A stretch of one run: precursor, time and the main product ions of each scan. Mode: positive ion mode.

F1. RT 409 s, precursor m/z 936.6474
184.073: 16
810.601: 100
813.613: 4
868.647: 20
936.648: 52

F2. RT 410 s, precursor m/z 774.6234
184.074: 100
361.273: 8
363.290: 20
364.261: 7
383.258: 8
585.525: 8
651.533: 12
726.544: 52
738.546: 24

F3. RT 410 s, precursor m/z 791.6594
184.074: 6
605.555: 5
606.556: 8
651.533: 77
774.603: 100
789.608: 7

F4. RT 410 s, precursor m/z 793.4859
341.306: 6
342.310: 5
355.285: 4
650.464: 6
651.534: 61
652.537: 100
653.612: 11
654.013: 13
654.224: 10
654.405: 12
654.596: 9
791.031: 5

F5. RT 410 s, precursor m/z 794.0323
651.537: 13
652.539: 100
653.542: 49

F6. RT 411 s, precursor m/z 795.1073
651.535: 11
652.538: 61
653.542: 100
654.545: 59
793.559: 10

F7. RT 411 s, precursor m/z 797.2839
608.566: 15
651.530: 5
652.537: 35
653.543: 83
654.547: 100
656.556: 5
794.563: 34
795.566: 77

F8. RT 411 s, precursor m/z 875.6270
184.073: 6
651.534: 29
673.514: 23
771.489: 15
814.538: 100
875.630: 5

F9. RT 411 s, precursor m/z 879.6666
651.535: 100
673.520: 20
771.494: 15
774.551: 4
792.552: 41
814.536: 94
814.622: 40
875.627: 13

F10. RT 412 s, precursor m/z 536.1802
149.046: 19
167.057: 22
225.050: 6
239.099: 10
265.019: 4
281.057: 16
299.064: 100
344.978: 13
344.995: 10
359.033: 18
415.026: 15
415.041: 11
503.104: 29
503.125: 16
519.135: 35

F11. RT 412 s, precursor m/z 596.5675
59.063: 13
167.054: 21
223.062: 4
225.038: 5
239.095: 7
299.062: 100
344.974: 12
359.033: 11
415.040: 22
503.112: 26
519.143: 17
536.164: 89
596.563: 18

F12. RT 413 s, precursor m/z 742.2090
311.236: 5
385.275: 82
683.505: 4
695.503: 6
713.515: 14
730.543: 100

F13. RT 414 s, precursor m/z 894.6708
184.073: 27
603.537: 9
654.555: 9
744.590: 42
753.575: 64
836.614: 100
839.631: 93
886.625: 76

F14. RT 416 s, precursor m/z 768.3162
203.178: 5
269.225: 4
330.278: 7
341.303: 26
361.273: 4
625.538: 5
627.532: 100
628.585: 7
628.979: 9
629.179: 10
629.364: 8
629.552: 7

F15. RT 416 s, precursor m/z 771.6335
184.072: 4
341.305: 15
342.307: 5
343.310: 4
627.534: 51
628.537: 22
629.541: 19
630.544: 100

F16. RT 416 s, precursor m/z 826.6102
184.073: 13
627.531: 17
630.546: 4
677.548: 22
760.583: 32
768.552: 16
771.562: 7
818.604: 100
826.609: 40

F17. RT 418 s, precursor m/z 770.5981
184.074: 6
342.310: 5
627.538: 11
628.540: 14
629.542: 100
766.573: 11

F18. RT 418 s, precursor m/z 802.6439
184.074: 20
390.276: 6
413.306: 10
627.536: 5
628.538: 7
629.544: 57
744.592: 100
770.576: 48

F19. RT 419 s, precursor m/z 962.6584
184.074: 12
812.620: 100
848.621: 6
870.598: 6
870.667: 21
962.666: 31

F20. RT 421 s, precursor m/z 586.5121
301.143: 100
449.337: 40
551.509: 5
586.518: 79

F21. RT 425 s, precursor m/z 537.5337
264.263: 17
265.268: 25
265.749: 4
266.274: 28
266.288: 4
267.275: 1
267.285: 3
281.289: 7
282.284: 15
283.269: 5
283.294: 3
299.296: 13
519.524: 9
519.556: 3
537.529: 100

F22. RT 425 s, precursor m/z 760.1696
184.073: 100
185.076: 10
364.263: 16
389.307: 45
537.534: 5
611.540: 16
752.561: 95

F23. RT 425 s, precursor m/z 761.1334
184.074: 100
185.077: 13
389.308: 5
752.556: 32

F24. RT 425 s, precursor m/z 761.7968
184.073: 100
185.077: 15
186.078: 4
752.557: 12
759.634: 5

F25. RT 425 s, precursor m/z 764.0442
184.073: 100
185.076: 19
760.635: 5
761.622: 21

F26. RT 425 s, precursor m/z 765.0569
125.000: 4
184.074: 100
185.076: 25
186.078: 9

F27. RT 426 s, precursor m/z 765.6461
184.074: 100
185.077: 40
186.078: 28
763.167: 7
763.609: 20

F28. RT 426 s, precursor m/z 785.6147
146.981: 22
184.073: 26
579.531: 34
580.538: 13
601.518: 67
602.521: 32
630.557: 4
631.557: 26
725.511: 100
726.513: 55
765.612: 56
772.588: 31

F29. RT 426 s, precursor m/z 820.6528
184.074: 13
679.568: 7
726.514: 5
762.602: 100
784.587: 13
785.592: 26
820.648: 33

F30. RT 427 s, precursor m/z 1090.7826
184.074: 15
762.605: 10
838.638: 100
862.634: 42
1090.793: 24

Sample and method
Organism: Mus musculus
Sample: genotype: Abca1/Abcg1 double knockout, cone specific; material: retinal tissue; time: 1 year old
Dataset: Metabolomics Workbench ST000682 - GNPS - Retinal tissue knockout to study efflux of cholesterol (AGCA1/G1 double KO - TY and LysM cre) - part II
